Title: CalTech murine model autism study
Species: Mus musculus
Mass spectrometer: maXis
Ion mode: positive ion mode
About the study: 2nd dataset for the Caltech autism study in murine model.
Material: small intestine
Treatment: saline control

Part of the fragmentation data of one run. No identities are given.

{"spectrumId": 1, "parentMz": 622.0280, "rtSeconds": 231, "mass_to_charge": [182.968,193.133,200.934,202.976,246.919,274.933,285.949,289.943,290.934,292.913,329.952,331.956,332.968,413.975,455.978,468.067,475.994,478.975,540.007,558.007,618.929,622.030], "rel_int": [2,2,2,2,3,3,3,4,2,2,2,3,2,2,3,2,2,2,11,4,3,100]}

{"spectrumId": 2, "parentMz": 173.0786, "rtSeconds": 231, "mass_to_charge": [83.015,90.904,109.102,131.929,149.935,150.012,151.938,158.926,159.179,159.958,162.005,167.936,173.078], "rel_int": [10,9,7,9,11,48,6,8,6,5,9,6,100]}

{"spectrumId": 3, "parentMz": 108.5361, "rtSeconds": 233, "mass_to_charge": [86.008,87.004,90.905,96.007], "rel_int": [40,100,28,41]}

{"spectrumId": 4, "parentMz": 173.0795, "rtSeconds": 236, "mass_to_charge": [84.959,104.014,111.926,122.017,132.004,143.993,149.941,150.015,155.105,165.006,167.947,168.953,173.078], "rel_int": [8,20,8,7,22,10,7,64,5,10,9,7,100]}

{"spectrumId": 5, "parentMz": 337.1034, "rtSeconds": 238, "mass_to_charge": [115.055,163.074,165.009,184.993,192.145,203.184,211.107,219.128,230.982,238.968,261.147,276.876,277.214,289.182,289.818,298.044,299.198,302.979,312.027,317.214,331.211,337.101], "rel_int": [10,9,15,10,8,8,12,12,9,12,9,9,14,8,8,14,17,14,10,15,15,100]}

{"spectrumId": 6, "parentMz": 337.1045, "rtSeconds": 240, "mass_to_charge": [116.005,147.113,159.116,199.153,215.030,227.987,228.993,239.008,248.995,254.034,263.006,264.006,265.079,271.166,289.075,290.010,306.942,317.211,317.836,331.213,331.930,337.106], "rel_int": [9,9,8,11,11,9,13,10,7,9,18,12,9,9,10,9,9,10,12,15,9,100]}

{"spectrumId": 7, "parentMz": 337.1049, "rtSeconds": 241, "mass_to_charge": [159.113,163.020,164.929,171.117,175.157,185.952,189.166,192.975,229.126,243.993,253.003,261.028,271.053,284.088,292.900,300.204,320.932,325.064,326.084,332.206,335.225,337.101], "rel_int": [7,8,6,6,8,8,10,10,10,10,9,8,7,8,8,12,8,6,10,8,8,100]}

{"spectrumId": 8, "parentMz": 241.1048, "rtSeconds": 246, "mass_to_charge": [81.068,108.956,171.010,185.024,209.069,217.033,224.060,235.007,241.108], "rel_int": [8,7,10,9,8,10,10,8,100]}

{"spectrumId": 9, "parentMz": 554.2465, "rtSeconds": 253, "mass_to_charge": [119.085,129.067,148.003,446.172,500.217,501.221,502.259,505.236,510.241,518.227,519.225,520.216,521.278,523.295,528.572,536.233,537.244,538.282,539.222,539.293,540.279,554.245], "rel_int": [1,1,2,2,12,1,2,1,2,8,4,2,1,1,1,12,1,5,1,2,1,100]}

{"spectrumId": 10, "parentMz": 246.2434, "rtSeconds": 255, "mass_to_charge": [81.072,140.987,168.055,187.068,189.843,202.219,227.186,246.246], "rel_int": [11,11,13,11,9,11,5,100]}

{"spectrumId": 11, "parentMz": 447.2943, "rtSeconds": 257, "mass_to_charge": [75.938,197.863,234.952,273.058,281.103,309.036,323.163,330.944,332.025,333.901,338.995,347.043,352.911,374.085,390.717,395.287,409.300,422.771,425.913,432.309,445.213,447.293], "rel_int": [3,3,4,3,4,3,3,3,5,5,5,3,3,4,3,3,3,4,3,5,3,100]}

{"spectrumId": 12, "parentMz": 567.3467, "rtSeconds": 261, "mass_to_charge": [84.078,160.042,209.134,214.040,259.012,286.102,288.000,352.276,354.277,355.276,368.454,408.033,410.362,432.946,499.946,525.843,526.507,549.328,553.163,556.548,565.100,567.344], "rel_int": [9,95,11,11,10,10,14,10,22,17,10,10,13,11,14,16,16,12,10,11,12,100]}

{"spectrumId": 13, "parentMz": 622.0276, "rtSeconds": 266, "mass_to_charge": [144.972,206.969,226.174,241.948,244.929,245.933,254.929,267.953,274.931,285.959,289.952,290.919,331.952,378.968,393.967,395.962,426.957,455.987,472.832,540.001,592.507,622.029], "rel_int": [2,3,2,2,2,2,2,2,5,4,4,2,6,2,3,2,2,3,2,5,2,100]}

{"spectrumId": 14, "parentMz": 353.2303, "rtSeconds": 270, "mass_to_charge": [147.078,149.059,167.018,193.105,209.977,223.100,241.028,244.999,261.036,274.948,292.226,299.926,303.974,310.116,314.895,316.989,328.947,330.095,341.982,346.981,351.306,353.226], "rel_int": [8,13,12,10,11,7,9,9,8,7,10,10,9,9,8,9,13,7,8,8,11,100]}

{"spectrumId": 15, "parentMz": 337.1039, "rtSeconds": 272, "mass_to_charge": [184.036,185.097,188.123,200.937,217.149,221.159,234.984,238.871,248.237,256.998,266.228,277.149,282.185,284.206,301.225,304.885,309.094,312.852,319.227,319.285,335.331,337.105], "rel_int": [11,10,10,8,12,9,10,9,8,11,10,8,10,8,24,13,11,8,25,10,9,100]}

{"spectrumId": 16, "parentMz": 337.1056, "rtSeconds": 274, "mass_to_charge": [79.054,159.113,177.089,204.997,213.980,226.997,230.961,246.995,248.007,251.047,256.989,259.057,264.226,292.885,293.273,294.939,294.990,303.181,319.235,321.249,331.219,337.105], "rel_int": [8,6,6,6,5,6,5,6,8,5,6,7,5,5,5,5,6,6,5,7,5,100]}

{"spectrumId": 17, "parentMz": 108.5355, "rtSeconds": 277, "mass_to_charge": [86.006,87.001,99.014], "rel_int": [27,46,100]}

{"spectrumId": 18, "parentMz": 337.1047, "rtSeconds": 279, "mass_to_charge": [88.040,113.058,147.084,165.006,179.094,188.048,189.132,202.086,217.202,219.222,246.035,263.193,267.277,280.043,283.029,287.153,299.197,305.995,313.974,325.202,335.217,337.105], "rel_int": [13,12,14,15,14,11,13,14,15,15,15,11,16,12,12,12,29,15,15,20,15,100]}

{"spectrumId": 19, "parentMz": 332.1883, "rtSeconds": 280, "mass_to_charge": [81.069,124.116,132.011,153.092,154.104,169.067,178.123,212.110,213.088,214.103,221.040,228.206,230.115,248.952,258.120,276.139,278.935,292.124,316.167,317.132,319.668,332.190], "rel_int": [5,4,8,5,5,7,5,13,4,5,4,9,4,5,5,5,4,5,7,5,9,100]}

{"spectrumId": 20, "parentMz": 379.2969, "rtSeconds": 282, "mass_to_charge": [123.078,135.080,147.081,151.077,165.070,165.094,175.075,177.089,191.107,207.126,219.127,255.176,313.049,313.209,327.084,341.237,344.254,361.282,372.154,377.226,377.691,379.298], "rel_int": [11,13,9,12,9,10,15,12,13,9,9,25,11,10,16,11,12,21,12,10,10,100]}

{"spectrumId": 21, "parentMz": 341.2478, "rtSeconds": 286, "mass_to_charge": [156.097,157.102,160.114,170.107,171.119,185.128,213.134,213.165,229.164,242.061,245.219,247.169,259.882,263.941,276.123,280.035,281.224,305.235,312.930,313.954,325.249,341.250], "rel_int": [7,6,6,8,6,6,8,8,13,6,7,7,6,6,6,7,6,6,7,9,7,100]}

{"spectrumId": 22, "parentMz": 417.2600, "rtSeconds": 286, "mass_to_charge": [205.170,219.054,225.084,240.947,246.833,275.056,293.139,299.119,305.116,327.116,327.976,341.248,343.899,356.247,356.278,363.198,372.042,378.993,395.935,413.943,415.207,417.264], "rel_int": [10,12,10,7,10,10,7,9,12,13,7,12,7,7,8,11,7,11,12,7,14,100]}

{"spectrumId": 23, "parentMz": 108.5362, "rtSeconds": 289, "mass_to_charge": [87.005,97.027,98.513,101.182], "rel_int": [12,11,100,4]}

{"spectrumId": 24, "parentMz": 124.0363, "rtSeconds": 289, "mass_to_charge": [84.960,88.014,124.039], "rel_int": [38,38,100]}

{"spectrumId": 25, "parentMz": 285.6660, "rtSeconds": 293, "mass_to_charge": [121.100,148.054,159.115,181.094,184.099,196.109,215.075,215.120,224.124,233.128,235.960,236.135,242.135,245.129,251.092,253.775,260.144,262.825,263.154,269.109,272.156,274.156], "rel_int": [10,11,11,12,18,16,10,34,100,34,11,15,28,16,17,10,19,18,34,14,43,16]}

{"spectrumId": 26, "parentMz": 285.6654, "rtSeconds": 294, "mass_to_charge": [81.071,93.066,168.088,176.083,187.105,196.096,200.114,202.102,206.116,215.123,224.124,233.130,242.146,245.119,254.152,258.970,260.144,263.148,269.142,269.189,272.155,274.159], "rel_int": [12,18,12,10,15,18,31,11,18,82,61,100,20,11,11,10,23,51,14,10,77,22]}

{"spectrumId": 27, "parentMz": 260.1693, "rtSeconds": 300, "mass_to_charge": [87.024,109.068,135.079,146.058,149.007,151.005,152.911,156.174,165.007,184.991,187.015,190.969,214.164,223.048,240.269,241.181,243.085,243.155,254.043,260.166], "rel_int": [7,7,8,7,10,5,8,18,3,8,8,7,13,7,17,7,5,10,5,100]}

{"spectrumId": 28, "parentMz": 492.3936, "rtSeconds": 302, "mass_to_charge": [109.892,225.165,228.207,233.196,295.239,371.308,394.303,411.340,412.361,438.361,438.865,439.368,447.354,447.864,448.374,456.378,459.964,465.384,466.388,483.386,483.892,492.391], "rel_int": [8,11,9,16,10,9,25,9,10,37,24,10,14,19,11,12,10,23,9,54,10,100]}

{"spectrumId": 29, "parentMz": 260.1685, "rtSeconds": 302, "mass_to_charge": [81.067,119.088,131.001,149.013,151.978,156.180,167.024,169.971,184.986,202.999,203.062,204.964,204.982,214.070,214.160,215.169,223.050,237.954,242.024,256.052,260.169], "rel_int": [5,4,12,12,5,27,6,4,8,6,9,6,5,7,13,7,9,7,4,4,100]}

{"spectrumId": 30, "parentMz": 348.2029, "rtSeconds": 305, "mass_to_charge": [87.898,89.060,111.982,113.059,179.064,188.136,194.043,195.025,196.112,210.954,231.085,239.228,269.213,273.194,274.890,276.979,292.982,305.079,309.054,314.105,329.143,348.205], "rel_int": [12,8,8,100,11,13,12,9,10,9,8,8,7,8,10,8,8,16,12,8,10,13]}

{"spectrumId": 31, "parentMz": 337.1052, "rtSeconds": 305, "mass_to_charge": [140.009,167.023,169.013,187.026,197.047,201.128,202.997,231.088,235.055,239.054,242.887,243.916,251.088,283.747,298.984,309.897,316.925,320.958,334.672,335.213,335.240,337.103], "rel_int": [10,10,11,10,10,11,10,10,13,10,10,18,8,11,10,8,9,10,14,10,14,100]}

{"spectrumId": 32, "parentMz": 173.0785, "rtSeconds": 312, "mass_to_charge": [84.960,104.009,118.999,122.021,131.997,149.942,150.013,151.025,151.992,167.940,169.988,173.081], "rel_int": [14,12,17,10,6,12,46,12,14,8,11,100]}

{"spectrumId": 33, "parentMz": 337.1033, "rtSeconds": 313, "mass_to_charge": [156.991,185.969,208.020,220.964,222.947,239.837,243.966,246.899,262.912,265.111,271.009,291.160,291.877,298.930,303.224,311.888,312.868,321.289,332.220,332.862,335.211,337.103], "rel_int": [11,11,9,8,9,7,11,8,15,8,8,9,10,10,8,7,6,7,6,8,11,100]}

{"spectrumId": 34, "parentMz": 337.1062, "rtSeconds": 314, "mass_to_charge": [84.959,133.924,138.996,157.900,161.082,166.086,172.013,178.895,188.961,239.041,276.986,278.996,281.110,290.941,292.043,294.901,299.114,308.987,310.941,328.234,335.227,337.105], "rel_int": [4,6,6,5,4,4,7,4,8,7,4,10,7,6,5,5,8,6,5,7,4,100]}

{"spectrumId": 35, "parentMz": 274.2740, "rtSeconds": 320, "mass_to_charge": [106.085,205.002,205.081,224.121,233.132,244.994,255.146,256.275,260.007,264.993,265.192,270.007,274.276], "rel_int": [4,5,5,3,13,5,8,4,4,4,6,5,100]}

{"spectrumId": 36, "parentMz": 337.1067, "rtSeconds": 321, "mass_to_charge": [112.074,146.990,154.983,168.980,192.907,195.041,215.064,220.945,239.985,249.175,249.951,250.101,261.179,291.082,293.106,298.213,304.214,314.200,331.224,335.132,335.217,337.105], "rel_int": [9,15,13,18,10,11,11,10,15,9,9,11,17,17,16,19,18,14,13,8,22,100]}

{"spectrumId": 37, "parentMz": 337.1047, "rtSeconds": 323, "mass_to_charge": [81.070,133.963,141.092,183.121,197.012,214.936,225.041,239.000,250.934,263.004,263.841,278.020,280.949,292.970,294.113,294.937,294.961,295.025,313.199,329.174,331.220,337.104], "rel_int": [10,11,7,11,9,9,10,13,8,11,8,13,11,11,10,9,9,9,8,7,20,100]}

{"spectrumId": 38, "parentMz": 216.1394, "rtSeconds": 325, "mass_to_charge": [93.060,132.079,135.005,148.007,158.099,160.108,166.006,169.077,169.955,172.072,176.973,177.008,186.088,198.127,203.069,207.054,211.009,216.136], "rel_int": [4,5,7,3,6,5,7,4,5,4,7,3,5,6,7,4,10,100]}

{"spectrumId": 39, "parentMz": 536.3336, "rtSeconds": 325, "mass_to_charge": [86.099,95.084,104.108,184.075,222.959,353.224,359.057,359.964,361.664,415.478,434.004,481.090,487.008,491.751,498.817,499.250,501.236,518.273,518.321,519.332,525.802,536.335], "rel_int": [10,9,35,100,10,10,9,9,9,14,11,12,9,12,9,9,9,15,97,16,12,19]}

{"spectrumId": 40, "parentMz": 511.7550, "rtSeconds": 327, "mass_to_charge": [135.114,143.004,163.159,184.075,203.186,219.017,233.187,279.043,280.061,283.082,312.962,339.707,347.071,425.089,481.091,487.073,491.248,491.748,500.252,500.746,501.250,511.759], "rel_int": [8,7,5,14,11,12,7,6,7,5,6,6,5,5,22,6,7,7,100,42,12,14]}

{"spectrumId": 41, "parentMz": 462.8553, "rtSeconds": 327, "mass_to_charge": [143.109,161.143,162.132,169.100,201.165,253.195,309.235,381.070,393.813,408.817,417.829,418.338,418.827,419.346,426.842,427.329,432.932,435.841,436.342,437.363,437.865,460.391], "rel_int": [5,6,6,8,5,5,5,6,6,6,11,8,5,5,13,7,5,100,39,5,8,5]}

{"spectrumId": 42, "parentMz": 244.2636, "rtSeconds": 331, "mass_to_charge": [128.985,149.010,160.962,181.044,198.955,219.954,223.039,224.982,236.084,241.056,244.265], "rel_int": [12,7,10,7,11,11,12,11,11,8,100]}

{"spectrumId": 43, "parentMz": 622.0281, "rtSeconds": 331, "mass_to_charge": [168.000,200.084,227.975,248.937,250.915,265.949,274.933,275.995,287.946,288.988,331.962,349.965,353.965,393.963,397.073,411.146,413.681,413.974,444.933,524.788,540.012,622.029], "rel_int": [2,2,2,3,2,3,5,2,6,4,3,2,2,4,2,2,2,4,2,4,12,100]}

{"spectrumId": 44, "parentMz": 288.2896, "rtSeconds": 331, "mass_to_charge": [85.098,106.087,121.102,133.975,135.975,157.964,167.026,167.939,187.036,200.941,214.992,248.885,266.919,268.249,269.270,270.274,271.279,286.271,288.293], "rel_int": [12,14,10,8,8,8,14,10,7,6,6,9,5,12,25,11,6,19,100]}

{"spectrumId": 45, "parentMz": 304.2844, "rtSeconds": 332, "mass_to_charge": [86.061,86.097,117.986,121.101,147.004,165.158,172.944,220.014,227.062,240.963,249.070,256.839,256.950,257.009,260.953,266.014,280.001,280.933,285.187,302.216,302.266,304.289], "rel_int": [6,5,7,6,5,16,5,7,9,8,6,7,7,7,6,9,7,6,9,10,5,100]}

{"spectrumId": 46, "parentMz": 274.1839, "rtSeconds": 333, "mass_to_charge": [76.022,95.081,142.999,166.015,170.192,171.193,177.019,216.129,216.982,228.176,228.961,231.897,254.254,257.161,258.163,259.151,260.154,274.183], "rel_int": [6,5,6,7,10,5,8,9,4,13,8,3,6,7,5,6,5,100]}

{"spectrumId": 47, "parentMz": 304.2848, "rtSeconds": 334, "mass_to_charge": [121.100,122.073,122.086,173.045,212.974,221.005,237.995,246.967,251.285,256.267,261.259,266.972,267.082,280.090,282.995,284.893,286.186,288.930,300.855,300.908,302.272,304.287], "rel_int": [5,5,7,5,4,7,3,5,6,12,3,3,3,6,4,4,6,4,4,3,6,100]}

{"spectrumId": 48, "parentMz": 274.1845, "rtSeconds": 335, "mass_to_charge": [116.051,124.987,130.997,149.007,157.019,170.192,171.193,173.079,185.135,186.989,200.980,228.181,229.188,237.220,243.106,250.025,250.106,253.092,257.155,272.186,272.257,274.183], "rel_int": [9,7,8,6,11,28,7,6,5,12,12,11,16,6,10,6,9,10,17,8,11,100]}

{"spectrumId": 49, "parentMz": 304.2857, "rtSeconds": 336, "mass_to_charge": [85.094,109.071,122.080,137.098,146.986,149.017,163.146,167.019,190.876,195.074,203.179,228.989,237.168,248.005,261.173,263.132,274.819,279.042,293.028,302.142,302.757,304.286], "rel_int": [8,8,23,6,6,8,8,6,7,10,8,9,9,8,6,5,8,6,5,10,8,100]}

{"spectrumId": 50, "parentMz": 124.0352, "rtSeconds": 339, "mass_to_charge": [83.024,84.959,106.027,124.039], "rel_int": [78,100,61,64]}

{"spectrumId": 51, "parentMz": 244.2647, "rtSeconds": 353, "mass_to_charge": [98.000,116.972,131.003,183.017,184.833,203.163,207.134,215.023,226.253,238.960,244.265], "rel_int": [4,4,5,3,5,3,5,3,12,10,100]}

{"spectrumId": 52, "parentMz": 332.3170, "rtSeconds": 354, "mass_to_charge": [107.069,141.088,149.056,149.174,192.918,195.119,203.049,212.916,213.945,246.893,252.258,258.101,269.999,270.284,296.062,297.150,314.897,317.322,324.847,324.953,330.304,332.312], "rel_int": [8,8,18,7,7,9,7,8,8,8,6,8,7,19,9,6,7,10,7,8,18,100]}

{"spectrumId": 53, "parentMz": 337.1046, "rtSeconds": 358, "mass_to_charge": [101.059,148.100,151.091,221.860,229.109,238.869,239.044,244.920,245.188,249.992,260.941,265.152,266.981,283.006,286.091,295.011,310.001,325.035,326.185,330.950,335.227,337.101], "rel_int": [9,10,10,7,9,7,9,7,8,9,9,11,9,8,9,10,9,11,8,10,24,100]}

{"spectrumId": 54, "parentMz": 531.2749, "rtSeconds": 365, "mass_to_charge": [118.086,119.085,120.089,133.065,263.128,397.202,531.275], "rel_int": [4,100,9,12,13,6,29]}

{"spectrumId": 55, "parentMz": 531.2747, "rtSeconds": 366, "mass_to_charge": [118.085,119.085,120.088,133.064,263.127,397.202,531.274], "rel_int": [6,100,12,15,13,7,26]}

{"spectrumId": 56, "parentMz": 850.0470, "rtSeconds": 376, "mass_to_charge": [183.956,198.122,210.925,421.216,437.189,500.997,563.960,623.806,635.965,675.984,748.892,808.003,808.982,838.732,845.958,850.051], "rel_int": [5,5,5,4,10,6,7,5,6,6,4,100,16,4,4,24]}

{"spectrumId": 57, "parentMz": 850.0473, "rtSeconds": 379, "mass_to_charge": [162.087,348.977,426.253,451.961,464.762,478.326,481.965,646.319,657.648,675.983,684.508,694.419,714.053,758.392,807.842,807.998,808.801,808.987,834.124,842.691,845.659,850.046], "rel_int": [7,5,4,5,5,4,5,4,5,17,5,5,9,6,5,100,4,7,6,6,5,33]}

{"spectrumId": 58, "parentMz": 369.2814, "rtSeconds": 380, "mass_to_charge": [112.990,121.101,143.086,145.105,147.116,157.095,161.125,165.075,177.129,213.161,214.169,215.181,251.085,261.183,302.951,315.180,319.238,338.099,339.271,344.135,358.240,369.278], "rel_int": [16,27,18,16,13,16,19,14,15,15,13,20,13,24,21,14,24,14,21,18,22,100]}

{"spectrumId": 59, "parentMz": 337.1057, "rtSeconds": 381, "mass_to_charge": [149.016,173.073,179.071,216.915,220.084,223.080,255.240,259.110,261.280,274.137,274.879,280.944,284.189,290.254,291.881,310.950,315.270,319.284,335.153,335.220,335.250,337.105], "rel_int": [7,7,8,10,6,8,6,5,9,7,6,5,7,8,5,8,7,5,6,60,8,100]}

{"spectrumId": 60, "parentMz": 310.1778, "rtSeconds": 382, "mass_to_charge": [104.090,117.992,180.048,189.039,191.067,194.012,238.917,251.939,254.119,255.919,268.981,270.988,272.170,274.883,282.140,290.160,292.141,293.352,310.180], "rel_int": [6,5,4,6,5,7,7,8,8,7,5,7,5,6,7,9,7,6,100]}
